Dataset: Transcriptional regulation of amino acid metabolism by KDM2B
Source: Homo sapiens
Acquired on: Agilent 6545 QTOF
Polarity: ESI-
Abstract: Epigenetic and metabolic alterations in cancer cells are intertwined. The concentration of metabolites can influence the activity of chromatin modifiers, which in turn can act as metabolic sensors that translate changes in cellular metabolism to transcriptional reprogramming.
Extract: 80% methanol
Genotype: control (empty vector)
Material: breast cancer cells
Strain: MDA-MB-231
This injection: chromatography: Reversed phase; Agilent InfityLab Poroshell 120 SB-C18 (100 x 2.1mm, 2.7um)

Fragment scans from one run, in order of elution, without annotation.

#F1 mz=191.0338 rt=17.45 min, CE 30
+++ [> 40 %]: 102.9472
++ [10–40 %]: 58.9931,146.9372
+ [≤ 10 %]: 87.9235,103.9192,111.0074,130.0166,142.9910,170.9859

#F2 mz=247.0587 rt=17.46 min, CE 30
+++ [> 40 %]: 174.0241,201.0215,202.0197,247.0580
++ [10–40 %]: 102.0038,102.9997,173.0267,218.0319,219.0299,226.9918

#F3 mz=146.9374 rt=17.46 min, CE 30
+++ [> 40 %]: 87.9238,102.9472,118.8528

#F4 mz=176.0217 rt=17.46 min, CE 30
+++ [> 40 %]: 113.0008,146.9593
++ [10–40 %]: 92.9945,118.9647,130.0165,131.0137,154.9915,160.9758,176.0229
+ [≤ 10 %]: 146.0108

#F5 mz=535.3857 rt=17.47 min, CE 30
+++ [> 40 %]: 489.3795
++ [10–40 %]: 94.9788,490.3858
+ [≤ 10 %]: 76.9687,122.9746,159.0331,351.4030,371.3925

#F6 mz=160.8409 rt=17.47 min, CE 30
+++ [> 40 %]: 160.8403
++ [10–40 %]: 132.9793
+ [≤ 10 %]: 71.9234,87.0051,105.0158,116.9273,120.9889,130.0166,131.0123,131.9834

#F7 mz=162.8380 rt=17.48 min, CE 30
+++ [> 40 %]: 162.8380
++ [10–40 %]: 118.9906,142.9912
+ [≤ 10 %]: 72.9851,88.0075,89.0034,92.9947,130.0166,131.0123,144.0314

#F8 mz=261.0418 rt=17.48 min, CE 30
+++ [> 40 %]: 130.0166,131.0123
++ [10–40 %]: 129.0198,217.0356,218.0307,261.0433
+ [≤ 10 %]: 216.0387,219.0266,243.0305,244.0293

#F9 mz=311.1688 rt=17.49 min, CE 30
+++ [> 40 %]: 311.1695
+ [≤ 10 %]: 91.9781,130.0096,183.0113,290.9867

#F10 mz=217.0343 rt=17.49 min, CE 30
+++ [> 40 %]: 217.0329
++ [10–40 %]: 144.0313,171.0303,172.0274
+ [≤ 10 %]: 86.0085,87.0050,143.0351,152.9959,199.0223,200.0199

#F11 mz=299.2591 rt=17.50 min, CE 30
+++ [> 40 %]: 299.2615
+ [≤ 10 %]: 85.0646,151.0157,174.9995,214.9942,238.9958,253.2523,258.9995,278.9841,281.2117

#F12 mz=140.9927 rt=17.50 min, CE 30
+++ [> 40 %]: 55.0639,67.5339,112.5974,117.4628,120.2151

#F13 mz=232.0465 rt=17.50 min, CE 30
+++ [> 40 %]: 232.0474
+ [≤ 10 %]: 86.0085,87.0051,99.9243,100.0248,101.0211,102.0038,102.9997,115.9193,187.0430

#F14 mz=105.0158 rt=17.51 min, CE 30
+++ [> 40 %]: 50.5309,51.2011,55.7667,56.6140,57.8037,69.2822,70.3578,71.5488,90.9370

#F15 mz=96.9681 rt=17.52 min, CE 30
+++ [> 40 %]: 78.9574
+ [≤ 10 %]: 54.0824,78.1242,80.7096,90.3770

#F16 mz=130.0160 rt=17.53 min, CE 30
+++ [> 40 %]: 73.9992

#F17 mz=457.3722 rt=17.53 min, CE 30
+++ [> 40 %]: 385.3158,457.3707
++ [10–40 %]: 313.2574,331.2687
+ [≤ 10 %]: 295.2482,314.2589,332.2715,367.3064,368.3093,386.3177

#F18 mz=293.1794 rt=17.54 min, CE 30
+++ [> 40 %]: 293.1789
++ [10–40 %]: 96.9584
+ [≤ 10 %]: 70.0007,130.0166,131.0123,219.0268,232.0474,232.9857,252.9862,272.9963

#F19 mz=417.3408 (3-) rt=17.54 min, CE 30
+++ [> 40 %]: 149.0271,356.9793,376.9808
++ [10–40 %]: 228.9901,248.9960,272.9964,288.6282,441.5481,645.6834,898.3040

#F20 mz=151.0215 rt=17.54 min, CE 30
+++ [> 40 %]: 105.0158,131.0121
++ [10–40 %]: 104.0196,130.0152
+ [≤ 10 %]: 72.0178,116.1351

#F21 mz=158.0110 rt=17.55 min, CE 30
+++ [> 40 %]: 130.0167,131.0123
++ [10–40 %]: 129.0196,158.0108
+ [≤ 10 %]: 62.9874,102.9868,105.0158,112.0048,114.9874,148.0262

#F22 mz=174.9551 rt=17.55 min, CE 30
+++ [> 40 %]: 146.9608
++ [10–40 %]: 154.9909,160.9750,174.9554
+ [≤ 10 %]: 90.9979,111.0052,118.9647,130.0166

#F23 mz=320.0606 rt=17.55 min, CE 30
+++ [> 40 %]: 131.0125,174.0240,175.0193,188.0395,189.0361,288.0336,302.0503
++ [10–40 %]: 130.0166,301.0521,303.0487

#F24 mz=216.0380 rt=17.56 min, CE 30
+++ [> 40 %]: 216.0384
++ [10–40 %]: 86.0086,143.0349,171.0301
+ [≤ 10 %]: 87.0051,133.0090,152.9959,170.0333,197.0032,199.0243

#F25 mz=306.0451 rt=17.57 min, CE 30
+++ [> 40 %]: 174.0244,175.0192,288.0341
++ [10–40 %]: 130.0170,131.0124,173.0273,262.0397,266.9865,287.0400,289.0328

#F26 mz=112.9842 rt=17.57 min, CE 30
+++ [> 40 %]: 68.9943
+ [≤ 10 %]: 58.0849,63.7264,65.1067,67.5971,80.5873,112.9837

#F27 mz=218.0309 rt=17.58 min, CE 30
+++ [> 40 %]: 218.0310
++ [10–40 %]: 172.0274,173.0226
+ [≤ 10 %]: 86.0084,87.0052,143.0348,144.0315,145.0283,171.0300,200.0191

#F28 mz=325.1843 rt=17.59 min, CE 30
+++ [> 40 %]: 325.1830
+ [≤ 10 %]: 51.9150,244.9830,264.9923,304.9795

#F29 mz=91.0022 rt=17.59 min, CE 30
+++ [> 40 %]: 57.6328,71.5885,88.1918

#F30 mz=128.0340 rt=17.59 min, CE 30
+++ [> 40 %]: 70.9255,128.0344
++ [10–40 %]: 60.1014,80.4215,97.7162,103.9070,125.6605

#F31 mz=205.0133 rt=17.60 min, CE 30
+++ [> 40 %]: 159.0083
++ [10–40 %]: 130.0153,131.0123,158.0108
+ [≤ 10 %]: 205.0131

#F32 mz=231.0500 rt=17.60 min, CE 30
+++ [> 40 %]: 231.0515
+ [≤ 10 %]: 86.0091,87.0052,99.9243,100.0248,101.0209,115.9193,182.9855,190.9915,210.9992

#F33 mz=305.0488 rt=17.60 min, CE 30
+++ [> 40 %]: 174.0242,175.0191,287.0396,288.0336
++ [10–40 %]: 130.0164,173.0271,234.1878,261.0399,262.0395,264.9901

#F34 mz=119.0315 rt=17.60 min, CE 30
+++ [> 40 %]: 51.1331,56.4684,63.1851,64.3999,68.7768,69.6313,72.9845,85.5751

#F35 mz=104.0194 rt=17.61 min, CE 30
+++ [> 40 %]: 57.9081,70.8802
++ [10–40 %]: 65.0957,71.3987,80.8039,96.3437

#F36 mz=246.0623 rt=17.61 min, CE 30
+++ [> 40 %]: 246.0631
++ [10–40 %]: 173.0272,180.9885,201.0216,218.0313
+ [≤ 10 %]: 101.0209,200.0247,204.9909,224.9971,226.9918

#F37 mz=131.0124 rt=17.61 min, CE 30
+++ [> 40 %]: 54.7310,59.4405,70.1328,81.3245,82.1254,121.9630,131.0123

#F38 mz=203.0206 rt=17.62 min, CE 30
+++ [> 40 %]: 158.0108
++ [10–40 %]: 130.0166,157.0151
+ [≤ 10 %]: 129.0198,160.0270

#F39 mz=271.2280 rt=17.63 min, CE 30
+++ [> 40 %]: 271.2294
++ [10–40 %]: 225.2215
+ [≤ 10 %]: 59.0125,166.9917,186.9970,210.9992,226.2251,231.0049,250.9942,253.2191

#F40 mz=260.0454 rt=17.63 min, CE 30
+++ [> 40 %]: 129.0198,130.0166
++ [10–40 %]: 131.0122,216.0383,217.0359,243.0304
+ [≤ 10 %]: 128.0234,218.0310,242.0345,260.0464

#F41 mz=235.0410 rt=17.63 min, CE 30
+++ [> 40 %]: 102.9997,189.0359
++ [10–40 %]: 89.0034,102.0036,188.0389,194.9862,214.9945,217.0326,218.0309,235.0434

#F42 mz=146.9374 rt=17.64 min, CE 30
+++ [> 40 %]: 71.4697,78.4817,102.9472
++ [10–40 %]: 105.7670,135.6972

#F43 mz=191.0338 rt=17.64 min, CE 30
+++ [> 40 %]: 102.9472
++ [10–40 %]: 58.9932,146.9372
+ [≤ 10 %]: 87.9238,103.9189,111.0074,130.0151,142.9910,160.8422,170.9853

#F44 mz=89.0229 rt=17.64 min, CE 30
+++ [> 40 %]: 70.5205,89.0231
++ [10–40 %]: 65.6381
+ [≤ 10 %]: 56.2673

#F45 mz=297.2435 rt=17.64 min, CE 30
+++ [> 40 %]: 59.0125,297.2438
++ [10–40 %]: 225.2210
+ [≤ 10 %]: 71.0122,112.9837,237.2219,253.2535,256.9832,276.9926,279.2318

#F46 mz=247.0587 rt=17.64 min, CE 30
+++ [> 40 %]: 174.0240,202.0196,247.0579
++ [10–40 %]: 102.9997,173.0268,176.9971,201.0215,218.0316,219.0299,226.9918

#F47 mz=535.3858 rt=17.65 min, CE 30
+++ [> 40 %]: 489.3791
++ [10–40 %]: 94.9787,490.3916
+ [≤ 10 %]: 61.9566,122.9746,220.7588,227.8440,308.3770,510.8772,512.0182

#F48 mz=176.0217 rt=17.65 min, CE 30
+++ [> 40 %]: 92.9944,113.0008,146.9608
++ [10–40 %]: 130.0166,131.0137,154.9915,176.0227
+ [≤ 10 %]: 118.9647,144.0330,160.9758

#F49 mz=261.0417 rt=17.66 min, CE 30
+++ [> 40 %]: 130.0166,131.0123
++ [10–40 %]: 129.0198,217.0357,218.0308
+ [≤ 10 %]: 216.0382,219.0264,243.0306,244.0288,261.0434

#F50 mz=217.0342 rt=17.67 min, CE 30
+++ [> 40 %]: 217.0329
++ [10–40 %]: 144.0314,171.0304,172.0274
+ [≤ 10 %]: 86.0085,87.0051,143.0346,152.9959,199.0224,200.0189

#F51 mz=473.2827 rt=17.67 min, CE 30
+++ [> 40 %]: 473.2863
+ [≤ 10 %]: 72.9869,180.9460,328.9870,348.9912,392.9825

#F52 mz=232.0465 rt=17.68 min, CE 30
+++ [> 40 %]: 232.0474
+ [≤ 10 %]: 86.0084,87.0052,99.9243,100.0248,101.0208,102.0038,115.9193,144.9225,187.0430

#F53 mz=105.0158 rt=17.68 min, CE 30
+++ [> 40 %]: 79.9014,88.5764,92.8664,97.9705,99.4664

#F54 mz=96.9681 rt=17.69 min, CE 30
+++ [> 40 %]: 78.9574
+ [≤ 10 %]: 57.0549,72.9839,79.9563

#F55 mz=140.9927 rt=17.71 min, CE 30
+++ [> 40 %]: 62.5651,71.8298,72.1920,73.1605,75.7211,76.6215,91.2363,110.2844,111.6705

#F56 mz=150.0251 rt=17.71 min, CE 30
+++ [> 40 %]: 104.0198,105.0158,130.0155,131.0119
+ [≤ 10 %]: 72.9869,78.9980,79.9834,92.9275

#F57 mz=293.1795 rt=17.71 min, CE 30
+++ [> 40 %]: 293.1788
++ [10–40 %]: 96.9584
+ [≤ 10 %]: 130.0152,131.0123,218.0310,219.0268,232.9823,247.0251,252.9900,272.9963

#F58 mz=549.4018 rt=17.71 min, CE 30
+++ [> 40 %]: 69.8835,503.3937
++ [10–40 %]: 63.0424,74.8850,218.2174,504.4012

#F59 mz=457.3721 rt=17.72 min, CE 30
+++ [> 40 %]: 385.3156,457.3707
++ [10–40 %]: 313.2578,331.2685
+ [≤ 10 %]: 295.2470,314.2589,332.2715,367.3049,368.3026,386.3155

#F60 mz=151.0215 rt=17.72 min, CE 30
+++ [> 40 %]: 105.0158,131.0122
++ [10–40 %]: 104.0196
+ [≤ 10 %]: 72.0167
